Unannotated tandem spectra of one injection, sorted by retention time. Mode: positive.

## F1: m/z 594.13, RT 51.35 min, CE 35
(264.08,9.7); (282.16,100.0); (300.06,3.3); (480.13,3.1); (533.94,12.0); (534.93,7.6); (548.12,4.1); (573.29,4.4); (574.31,3.7); (575.69,17.9); (576.30,9.8)

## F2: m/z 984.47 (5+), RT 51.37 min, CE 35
(843.55,9.5); (847.78,8.9); (911.00,9.6); (911.84,8.8); (927.82,20.4); (928.47,9.6); (932.36,82.2); (938.46,8.3); (946.16,7.3); (948.94,9.5); (966.09,18.0); (967.82,24.2); (1007.74,8.1); (1013.43,20.6); (1076.35,8.8); (1079.87,15.9); (1080.58,35.9); (1112.87,9.1); (1113.60,12.3); (1155.78,9.2); (1173.18,10.3); (1175.13,7.2); (1176.05,6.7); (1176.97,10.8); (1193.53,21.6); (1236.74,15.8); (1242.65,100.0); (1314.30,9.2)

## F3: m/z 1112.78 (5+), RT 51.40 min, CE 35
(959.27,79.1); (1046.67,24.9); (1049.95,51.3); (1053.33,41.1); (1054.17,40.2); (1167.75,22.3); (1171.75,38.8); (1192.05,34.6); (1192.90,33.4); (1196.27,53.5); (1196.96,29.9); (1201.57,60.1); (1202.56,38.5); (1217.57,24.0); (1220.36,37.2); (1221.03,29.3); (1225.24,100.0); (1252.73,25.1); (1253.76,33.0); (1258.23,22.1); (1261.34,22.8); (1281.74,60.7); (1289.19,29.4); (1334.72,49.4); (1335.76,23.6); (1344.21,31.0); (1437.79,24.9); (1438.67,27.0)

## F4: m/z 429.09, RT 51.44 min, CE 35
(318.92,4.4); (341.14,100.0); (358.35,10.8); (393.12,5.5); (410.27,6.7); (411.10,8.6)

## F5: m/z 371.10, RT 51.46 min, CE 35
(129.00,3.8); (146.93,3.8); (226.95,3.4); (257.17,6.5); (276.97,18.8); (282.17,3.1); (310.87,4.5); (325.11,3.6); (326.89,13.0); (329.89,5.6); (335.12,4.9); (351.17,3.5); (352.13,5.2); (352.98,15.1); (355.02,100.0)

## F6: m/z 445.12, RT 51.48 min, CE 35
(309.11,3.2); (331.07,5.0); (341.12,25.8); (350.99,3.9); (385.92,3.7); (399.11,4.5); (401.38,4.3); (408.88,44.8); (424.85,5.9); (426.28,7.2); (427.16,24.9); (428.43,16.1); (429.17,100.0); (444.94,3.4)

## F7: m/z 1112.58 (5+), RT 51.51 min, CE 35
(878.61,28.3); (932.85,35.3); (951.12,39.6); (951.94,28.5); (958.70,48.6); (959.82,26.2); (999.08,38.5); (1046.34,44.6); (1053.14,53.3); (1094.78,47.8); (1143.23,36.9); (1158.56,30.5); (1171.26,77.5); (1172.06,47.2); (1191.45,35.8); (1196.32,100.0); (1201.30,35.9); (1202.07,57.9); (1224.56,33.9); (1225.20,95.9); (1225.97,37.3); (1250.81,33.4); (1258.57,32.1); (1259.68,25.9); (1277.93,38.5); (1296.99,27.6); (1343.44,35.2); (1438.33,39.2)

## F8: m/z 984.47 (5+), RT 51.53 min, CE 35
(911.23,12.8); (912.17,14.1); (928.12,7.9); (932.31,67.2); (933.11,22.1); (963.47,7.4); (967.49,22.8); (968.21,22.5); (969.49,8.9); (1013.55,18.1); (1014.34,15.6); (1051.50,24.3); (1080.25,36.2); (1080.98,14.4); (1113.25,20.3); (1125.15,11.8); (1155.86,7.3); (1175.58,6.9); (1176.78,7.5); (1177.65,9.1); (1193.52,13.0); (1194.55,9.4); (1205.74,8.6); (1210.97,10.9); (1236.89,23.8); (1237.96,11.0); (1242.85,100.0); (1243.79,15.6)

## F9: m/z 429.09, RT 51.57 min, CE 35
(318.89,3.9); (341.07,100.0); (358.68,8.3); (393.09,5.9); (410.23,6.4); (411.06,6.5)

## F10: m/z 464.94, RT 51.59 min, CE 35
(167.03,66.1); (252.98,23.7); (260.85,4.1); (264.91,18.8); (318.94,6.8); (332.91,4.3); (351.01,100.0); (365.24,4.2); (366.92,10.3); (370.93,28.2); (378.75,11.6); (388.67,4.4); (390.87,6.1); (404.43,4.0); (405.09,13.0); (406.05,4.1); (418.09,6.8); (418.98,21.0); (420.11,4.8); (422.25,4.1); (425.90,4.0); (428.29,5.6); (429.01,5.6); (437.33,4.1); (444.05,4.8); (445.16,8.9); (446.25,22.2); (447.07,41.0)

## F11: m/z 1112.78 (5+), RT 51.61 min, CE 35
(836.95,30.6); (953.41,35.1); (958.96,86.9); (959.92,33.8); (966.69,58.1); (991.65,32.8); (1045.58,38.3); (1046.65,45.0); (1053.80,35.3); (1096.91,44.8); (1171.76,56.4); (1180.08,56.5); (1192.11,39.6); (1196.74,47.6); (1201.57,44.6); (1202.66,31.0); (1216.56,29.8); (1220.57,34.0); (1224.74,100.0); (1225.49,59.6); (1241.00,39.3); (1251.33,47.1); (1253.39,42.4); (1282.37,52.5); (1334.76,54.7); (1343.20,31.3); (1344.08,65.1); (1438.09,47.9)

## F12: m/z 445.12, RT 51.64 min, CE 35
(327.17,3.1); (341.06,22.9); (358.81,5.9); (399.28,3.8); (401.19,4.5); (408.99,32.9); (417.13,3.8); (425.01,4.1); (426.41,9.4); (427.15,15.3); (429.07,100.0)

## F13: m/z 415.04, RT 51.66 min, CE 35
(327.00,100.0); (344.80,7.8); (355.13,3.3); (396.06,7.0); (397.01,15.0); (398.99,5.1)

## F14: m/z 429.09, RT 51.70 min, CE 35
(319.01,4.1); (341.08,100.0); (358.62,9.2); (393.03,4.2); (410.14,4.1); (411.12,7.9)

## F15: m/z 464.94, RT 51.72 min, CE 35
(167.03,67.5); (252.96,16.9); (260.99,6.3); (264.95,27.8); (267.17,5.6); (319.10,9.8); (351.04,100.0); (366.97,15.5); (370.92,27.4); (379.16,6.1); (391.30,5.4); (392.61,3.7); (404.96,24.9); (408.29,4.4); (409.27,9.7); (418.38,8.5); (419.03,20.4); (427.14,5.6); (428.02,4.4); (429.22,3.9); (433.91,6.4); (435.25,5.6); (436.32,4.4); (444.33,4.2); (445.62,20.6); (446.44,14.9); (447.11,28.9); (464.97,4.1)

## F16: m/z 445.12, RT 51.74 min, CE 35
(309.13,3.4); (331.16,5.2); (341.06,16.2); (351.00,6.1); (358.86,3.1); (408.92,38.3); (417.31,3.1); (425.04,7.3); (426.45,4.1); (427.18,26.0); (428.38,8.0); (429.15,100.0)

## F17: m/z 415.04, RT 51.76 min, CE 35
(327.01,100.0); (344.44,8.5); (379.06,3.1); (396.15,6.9); (397.23,13.7); (399.26,3.2)

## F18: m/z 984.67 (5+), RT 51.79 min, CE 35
(927.77,21.3); (932.41,52.7); (935.32,7.2); (940.50,8.1); (946.11,10.7); (947.02,7.8); (960.32,7.5); (966.15,10.8); (967.80,29.4); (1013.38,10.7); (1014.09,7.0); (1041.31,7.0); (1051.40,11.7); (1076.18,7.8); (1080.08,22.5); (1080.79,23.7); (1113.30,16.1); (1124.90,6.7); (1155.72,7.9); (1176.65,9.2); (1178.16,7.9); (1193.30,10.9); (1194.01,8.2); (1197.29,13.1); (1210.85,10.5); (1236.95,12.4); (1242.72,100.0); (1243.53,11.3)

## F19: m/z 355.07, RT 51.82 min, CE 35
(267.00,100.0); (269.03,4.7); (284.87,13.7); (337.04,4.3); (339.11,3.2)

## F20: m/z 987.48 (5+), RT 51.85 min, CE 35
(850.79,11.6); (873.13,12.3); (911.09,26.8); (927.67,15.6); (932.19,100.0); (932.98,22.1); (964.59,15.2); (967.31,21.8); (968.43,29.6); (969.54,23.0); (1013.49,18.9); (1074.53,16.8); (1079.95,39.6); (1080.61,12.6); (1111.89,12.8); (1113.16,17.1); (1124.99,18.4); (1126.15,15.2); (1180.77,16.3); (1189.62,25.5); (1201.21,19.1); (1207.02,17.5); (1207.91,16.5); (1208.84,15.0); (1210.22,18.6); (1236.93,17.5); (1242.30,53.0); (1242.95,80.4)

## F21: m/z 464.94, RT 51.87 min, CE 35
(166.92,56.1); (252.89,19.1); (264.99,14.4); (318.96,10.0); (338.56,4.0); (350.36,8.1); (351.03,100.0); (365.81,3.9); (366.96,7.7); (370.58,9.5); (371.22,10.8); (377.99,5.1); (378.86,8.0); (391.29,5.5); (404.08,4.2); (405.00,26.1); (406.11,5.3); (407.14,4.0); (418.07,5.4); (419.13,32.3); (420.28,7.4); (421.15,3.9); (428.19,5.1); (429.08,7.7); (435.35,4.8); (445.22,11.7); (446.13,31.7); (447.09,51.2)

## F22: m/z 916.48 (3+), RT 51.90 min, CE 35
(416.20,11.4); (775.50,7.5); (780.04,21.5); (785.52,16.6); (802.08,9.1); (812.42,8.6); (842.12,7.4); (855.74,17.8); (856.96,17.1); (871.17,7.9); (872.34,16.9); (876.17,7.5); (879.05,7.6); (886.81,9.1); (887.42,13.4); (897.46,24.2); (898.43,16.8); (993.00,11.4); (993.83,8.7); (1102.23,18.6); (1109.33,10.0); (1166.71,16.7); (1187.27,9.1); (1202.52,9.8); (1230.55,17.5); (1238.78,8.4); (1286.81,100.0); (1433.44,9.4)

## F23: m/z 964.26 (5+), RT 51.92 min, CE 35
(651.97,10.3); (791.35,9.0); (892.95,6.3); (903.34,26.8); (910.51,7.8); (912.94,7.4); (918.18,9.6); (925.25,7.1); (940.00,7.4); (944.71,16.5); (946.02,27.8); (946.86,6.5); (948.30,18.9); (949.63,9.2); (950.57,6.6); (1031.97,9.3); (1117.96,14.2); (1135.41,10.6); (1144.33,8.3); (1151.68,20.7); (1164.98,16.9); (1176.41,6.9); (1203.78,100.0); (1204.60,16.7); (1241.44,14.9); (1270.96,12.4); (1293.42,8.8); (1308.88,7.4)

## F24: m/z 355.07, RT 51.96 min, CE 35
(266.98,100.0); (268.93,5.1); (284.91,15.8); (337.07,4.9); (339.15,3.9)

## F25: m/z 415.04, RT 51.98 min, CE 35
(327.00,100.0); (344.71,13.3); (396.23,8.4); (397.20,13.3); (399.15,5.4)

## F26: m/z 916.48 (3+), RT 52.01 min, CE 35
(544.39,11.9); (657.81,15.7); (674.02,9.6); (780.15,15.7); (801.84,33.5); (830.90,16.6); (852.25,9.7); (854.57,18.1); (856.59,9.8); (869.77,21.5); (875.40,9.3); (891.71,57.3); (897.10,12.7); (898.08,56.9); (899.26,10.8); (901.61,17.0); (904.24,10.0); (906.51,11.6); (1092.89,9.2); (1102.15,37.6); (1110.97,11.2); (1192.49,12.7); (1230.08,22.4); (1230.72,14.8); (1277.70,16.4); (1286.65,53.0); (1287.27,100.0); (1433.13,10.0)

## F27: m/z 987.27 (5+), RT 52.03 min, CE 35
(848.22,7.3); (891.69,4.5); (911.21,7.3); (927.52,4.8); (928.16,10.7); (932.13,53.7); (932.87,11.5); (953.52,5.4); (967.63,8.5); (969.33,5.6); (1013.36,8.0); (1014.25,5.2); (1051.41,9.7); (1074.37,5.3); (1076.47,5.9); (1080.43,24.0); (1081.08,4.7); (1094.52,4.7); (1113.19,6.9); (1148.28,4.5); (1180.68,6.6); (1189.66,5.0); (1201.16,5.0); (1207.65,8.6); (1208.49,4.3); (1236.76,13.4); (1242.90,100.0); (1500.43,4.4)

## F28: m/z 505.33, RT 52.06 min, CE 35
(281.06,32.6); (282.12,14.5); (283.07,35.6); (313.14,9.1); (331.06,6.8); (343.11,9.9); (368.87,20.8); (371.24,9.4); (387.15,7.8); (391.15,12.5); (411.09,7.9); (416.43,6.6); (417.17,14.7); (429.36,18.7); (442.03,6.6); (443.25,6.9); (445.17,6.2); (446.16,8.8); (447.36,16.3); (459.20,13.5); (461.04,6.9); (463.95,10.2); (469.12,10.9); (470.36,6.0); (475.42,5.0); (485.02,11.7); (486.98,100.0); (488.13,13.3)

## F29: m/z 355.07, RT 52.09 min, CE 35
(266.97,100.0); (269.06,4.1); (284.92,13.5); (337.05,3.1); (339.08,3.9)

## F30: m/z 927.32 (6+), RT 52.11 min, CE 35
(758.52,46.2); (780.20,70.8); (836.43,29.5); (845.79,29.3); (858.77,52.0); (882.16,37.9); (890.47,30.0); (900.05,31.5); (903.77,55.2); (908.98,38.6); (951.44,25.0); (953.91,21.5); (957.48,33.5); (968.27,66.3); (972.78,40.6); (992.15,22.1); (1008.81,31.2); (1053.95,26.5); (1065.28,24.1); (1110.72,49.8); (1129.69,39.1); (1138.30,28.1); (1144.41,32.2); (1157.77,22.9); (1174.94,22.1); (1179.35,29.6); (1181.72,39.8); (1201.34,100.0)

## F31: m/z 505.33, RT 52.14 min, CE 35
(264.84,4.1); (273.25,7.2); (281.11,26.0); (282.15,13.7); (283.08,34.7); (313.41,5.0); (327.32,6.1); (329.12,4.0); (330.98,6.3); (343.21,10.8); (368.97,20.4); (371.45,13.1); (387.08,5.9); (391.19,4.8); (417.11,14.8); (425.09,4.7); (429.36,10.4); (444.49,5.2); (445.75,14.8); (447.19,10.2); (459.12,16.3); (463.19,5.8); (468.95,12.9); (473.06,11.9); (485.00,11.8); (487.02,100.0); (488.24,14.0); (489.15,11.7)

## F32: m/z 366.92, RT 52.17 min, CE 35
(138.15,17.9); (159.03,4.7); (160.96,4.4); (167.98,15.4); (170.92,5.5); (178.71,5.4); (186.01,4.6); (198.88,19.4); (204.10,15.8); (204.94,22.2); (215.00,5.0); (220.80,100.0); (222.90,27.5); (232.92,12.2); (273.07,5.2); (279.07,4.5); (280.95,5.4); (303.13,4.3); (306.89,27.4); (321.17,8.3); (323.08,17.3); (325.02,5.4); (325.92,4.5); (330.96,8.7); (347.22,4.9); (348.22,34.8); (348.94,56.7); (350.72,6.4)

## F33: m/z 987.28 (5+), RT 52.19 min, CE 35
(653.42,9.8); (739.99,12.9); (882.62,10.9); (898.71,19.2); (911.04,11.6); (911.65,12.4); (932.43,100.0); (934.26,12.6); (951.04,9.9); (960.77,14.4); (966.63,10.0); (967.78,34.4); (968.75,16.4); (969.74,11.3); (1013.72,18.2); (1075.16,12.6); (1080.23,91.6); (1110.75,12.6); (1113.23,21.5); (1125.13,19.0); (1181.46,12.0); (1189.43,11.2); (1190.49,11.1); (1207.25,18.5); (1210.18,9.7); (1237.36,9.9); (1242.43,72.8); (1243.15,74.8)

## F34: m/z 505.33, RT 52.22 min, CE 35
(265.13,5.6); (273.40,4.5); (281.07,32.3); (282.31,25.8); (283.14,26.8); (313.30,5.6); (341.15,4.1); (369.01,11.3); (371.23,15.4); (389.33,4.1); (390.92,9.0); (416.58,4.4); (417.22,14.4); (418.26,4.0); (429.39,9.9); (430.94,7.9); (445.04,9.4); (446.12,6.7); (447.31,10.2); (459.12,7.4); (461.06,4.9); (462.13,4.0); (468.90,12.9); (473.14,85.8); (485.16,6.3); (487.03,100.0); (488.16,12.0); (489.11,51.6)

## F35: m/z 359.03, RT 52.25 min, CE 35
(213.19,4.3); (256.30,7.6); (268.09,3.4); (269.04,18.7); (270.10,17.6); (271.09,6.8); (273.03,3.6); (284.66,3.6); (287.18,3.9); (296.07,3.7); (317.96,6.5); (326.94,7.9); (339.11,10.7); (340.90,100.0); (342.20,4.2); (343.05,16.3); (358.98,4.2)

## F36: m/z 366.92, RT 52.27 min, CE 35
(138.02,22.0); (158.98,5.2); (161.03,5.0); (167.96,11.4); (186.05,5.3); (198.91,15.5); (204.06,21.3); (204.95,13.6); (206.92,4.8); (220.89,100.0); (222.93,26.8); (233.06,15.1); (265.05,8.1); (272.96,5.3); (278.98,9.9); (280.84,7.9); (291.01,5.1); (304.30,6.7); (306.85,30.0); (321.14,6.5); (322.27,5.3); (322.91,21.3); (324.93,8.9); (325.98,5.3); (347.98,25.8); (348.95,51.3); (351.03,10.3); (366.84,6.9)

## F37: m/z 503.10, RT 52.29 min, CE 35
(221.10,9.7); (280.99,100.0); (298.67,6.7); (341.12,11.9); (359.07,3.5); (366.98,26.6); (388.99,6.7); (401.24,3.2); (409.15,3.4); (415.14,27.3); (443.19,5.6); (457.13,5.4); (459.14,3.8); (466.96,4.9); (475.05,5.2); (483.17,12.5); (484.43,13.4); (485.18,29.1); (486.21,7.3); (487.17,7.5)

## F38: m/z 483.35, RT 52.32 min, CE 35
(174.84,9.4); (233.22,8.4); (261.26,5.0); (290.85,9.8); (324.91,5.1); (349.06,4.7); (389.13,24.4); (389.93,5.6); (395.38,5.7); (399.15,6.6); (406.97,5.9); (422.96,7.0); (423.98,11.2); (425.14,10.6); (427.15,8.2); (437.04,26.0); (438.13,13.4); (438.94,9.3); (440.09,6.9); (441.14,9.6); (446.95,26.5); (448.37,7.0); (463.00,7.0); (464.93,100.0); (465.92,16.7); (466.88,5.9); (467.94,5.3); (474.12,7.9)

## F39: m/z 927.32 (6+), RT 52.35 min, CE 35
(758.54,54.5); (759.48,32.4); (779.79,36.5); (780.55,58.1); (854.02,62.1); (882.46,59.6); (883.11,29.8); (900.27,44.5); (904.02,94.9); (904.93,30.4); (906.97,38.7); (908.99,48.4); (912.51,49.2); (915.83,27.9); (957.68,48.9); (968.44,45.0); (972.89,100.0); (1000.99,54.7); (1138.44,56.1); (1153.58,30.1); (1157.75,55.6); (1179.50,42.0); (1182.14,36.7); (1196.78,86.1); (1200.88,39.8); (1201.55,72.8); (1290.73,28.2); (1296.75,31.1)

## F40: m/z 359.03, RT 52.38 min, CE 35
(213.23,6.2); (227.12,3.4); (264.97,4.3); (268.10,7.4); (269.09,21.2); (270.04,21.2); (271.08,16.3); (273.05,6.1); (286.89,6.7); (288.00,4.6); (289.03,4.1); (299.21,3.8); (300.03,3.1); (313.31,5.7); (314.44,3.2); (315.08,3.2); (317.99,4.7); (322.66,3.3); (323.29,4.0); (326.94,9.7); (330.55,4.6); (339.06,11.9); (340.43,23.6); (341.20,100.0); (342.31,10.7); (343.00,11.3); (358.65,8.3)

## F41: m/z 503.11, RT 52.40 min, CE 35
(221.06,12.2); (281.05,100.0); (298.67,8.7); (341.18,10.4); (367.06,31.4); (369.21,4.0); (389.13,5.7); (406.98,3.8); (409.03,3.9); (415.12,29.1); (439.67,3.2); (443.17,8.1); (443.97,3.4); (456.85,7.8); (458.51,4.7); (459.25,3.1); (466.72,7.0); (467.34,3.9); (483.09,6.8); (484.33,15.2); (485.16,33.0); (486.31,5.6); (487.28,7.6); (502.98,3.1)

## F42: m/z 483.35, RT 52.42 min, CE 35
(174.94,10.9); (229.12,4.8); (233.03,12.5); (290.93,6.7); (337.07,4.2); (347.09,5.2); (351.08,7.8); (355.17,5.2); (367.14,5.8); (369.12,9.2); (389.10,10.9); (421.16,4.0); (423.26,13.5); (424.09,7.6); (425.18,7.9); (435.96,4.0); (437.13,14.0); (437.97,7.6); (439.10,9.4); (447.05,9.9); (448.19,5.9); (453.13,4.5); (454.96,5.2); (463.22,15.7); (464.96,100.0); (466.05,15.2); (467.19,9.9); (482.97,7.6)

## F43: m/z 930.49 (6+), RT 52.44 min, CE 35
(758.53,58.6); (770.56,36.1); (844.03,23.3); (854.12,39.3); (858.25,42.8); (882.22,38.1); (894.02,32.8); (896.75,23.2); (903.60,49.1); (906.90,100.0); (907.93,34.7); (911.87,96.6); (914.83,33.8); (960.85,36.7); (969.71,28.0); (998.95,31.9); (1007.10,30.0); (1026.79,28.1); (1111.29,34.5); (1133.89,69.4); (1138.61,31.2); (1141.73,36.8); (1145.05,29.3); (1183.13,66.0); (1183.87,34.0); (1196.29,25.1); (1205.29,42.3); (1213.03,24.5)

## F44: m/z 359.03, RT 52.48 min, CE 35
(213.07,4.8); (268.07,8.1); (269.01,15.8); (269.96,29.4); (271.14,9.8); (272.99,5.0); (287.97,3.0); (300.02,4.4); (300.94,3.3); (313.03,6.7); (315.11,5.8); (322.93,3.8); (327.07,8.5); (330.09,3.4); (339.10,6.0); (340.96,100.0); (341.72,3.8); (342.56,3.5); (343.17,4.5)

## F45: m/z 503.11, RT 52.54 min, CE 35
(221.05,9.0); (249.12,3.5); (265.02,4.5); (281.10,100.0); (297.94,3.1); (298.71,5.4); (341.05,11.6); (366.88,19.2); (389.14,4.6); (409.05,3.8); (415.09,28.2); (442.95,5.2); (443.92,3.3); (457.06,4.7); (458.87,6.8); (460.77,3.3); (467.12,5.5); (483.26,6.9); (484.55,17.7); (485.26,15.6); (486.36,3.4)

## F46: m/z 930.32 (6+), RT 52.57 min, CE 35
(758.56,93.8); (793.93,39.7); (795.61,37.9); (861.12,39.4); (864.39,32.9); (882.50,40.9); (899.86,59.7); (902.81,66.2); (906.80,100.0); (909.90,35.3); (911.03,64.1); (911.82,50.3); (915.31,50.2); (960.97,85.5); (968.92,45.2); (998.66,50.2); (1093.16,32.8); (1110.69,36.1); (1129.59,37.6); (1138.33,44.3); (1139.13,41.5); (1144.15,40.6); (1144.76,67.8); (1147.67,34.9); (1179.34,62.1); (1200.65,37.9); (1205.20,45.9); (1205.97,32.2)

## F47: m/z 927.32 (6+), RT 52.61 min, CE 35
(758.51,29.2); (762.38,16.4); (780.33,31.7); (828.05,22.1); (845.56,15.8); (854.16,18.6); (858.40,16.1); (881.64,15.6); (882.48,21.9); (900.24,39.4); (903.97,17.8); (909.20,24.8); (911.16,24.7); (944.09,18.4); (954.12,16.0); (972.66,33.1); (973.33,19.3); (996.92,27.1); (1001.17,36.8); (1008.99,19.6); (1129.64,36.6); (1138.57,21.8); (1144.34,33.2); (1157.69,24.6); (1182.17,39.9); (1196.71,43.2); (1201.37,100.0); (1297.31,18.9)

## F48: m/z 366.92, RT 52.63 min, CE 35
(138.01,26.4); (159.06,8.1); (167.94,15.0); (186.09,4.8); (198.91,22.3); (204.02,21.9); (204.96,19.6); (220.85,100.0); (222.85,27.1); (233.01,13.9); (252.96,5.3); (265.05,7.3); (272.30,5.1); (273.07,6.9); (278.88,9.6); (282.15,6.2); (306.91,25.9); (319.98,10.1); (321.03,5.1); (323.02,20.3); (324.99,5.7); (325.96,9.0); (330.95,6.4); (347.09,6.1); (348.29,32.0); (349.12,70.6); (351.16,5.3); (366.83,4.5)

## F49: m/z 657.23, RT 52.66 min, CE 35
(204.12,31.0); (274.15,61.6); (292.12,31.1); (366.13,88.2); (439.07,9.5); (453.18,13.8); (493.57,10.0); (510.92,18.6); (521.18,17.9); (542.89,24.7); (562.96,10.4); (563.81,9.1); (570.88,10.0); (576.57,9.8); (594.09,12.3); (597.19,41.0); (598.11,16.4); (610.90,24.1); (611.76,9.5); (613.27,9.3); (619.07,18.9); (620.75,17.9); (621.45,13.8); (636.64,22.5); (637.41,17.8); (638.83,100.0); (639.44,23.6); (642.20,11.1)

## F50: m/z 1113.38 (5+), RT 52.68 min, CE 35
(836.67,36.7); (878.57,38.8); (952.97,42.3); (958.81,77.0); (1008.84,41.8); (1053.15,82.3); (1053.92,81.0); (1090.26,44.9); (1095.00,52.5); (1130.61,36.2); (1171.73,66.1); (1195.57,61.0); (1196.38,88.0); (1201.40,89.7); (1202.28,36.7); (1220.72,96.5); (1248.84,40.6); (1251.38,36.1); (1274.00,36.0); (1277.62,47.0); (1282.38,59.6); (1297.05,56.1); (1332.30,60.9); (1344.70,38.1); (1374.59,41.8); (1380.45,39.2); (1437.92,100.0); (1475.18,38.0)

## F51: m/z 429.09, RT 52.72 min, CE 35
(318.93,5.7); (341.04,100.0); (358.18,5.6); (358.90,4.3); (410.35,6.3); (411.13,7.7)

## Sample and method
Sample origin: Homo sapiens
MS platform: Thermo LTQ XL
Study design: In-gel proteomic characterization of pooled exercise-induced sweat to deepen coverage of the sweat protein content. Pooled sweat was separated on two SDS-PAGE gels with different loading (peptide-based vs protein-based), and gel slices were analysed.
This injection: fraction: gel slice A; material: sweat; treatment: exercise on treadmill; method: gel loaded with 2ug_Protein; chromatography: Reversed phase; Easy-Spray PepMap 50µm x 150µm, 100Å, 2µm
Dataset: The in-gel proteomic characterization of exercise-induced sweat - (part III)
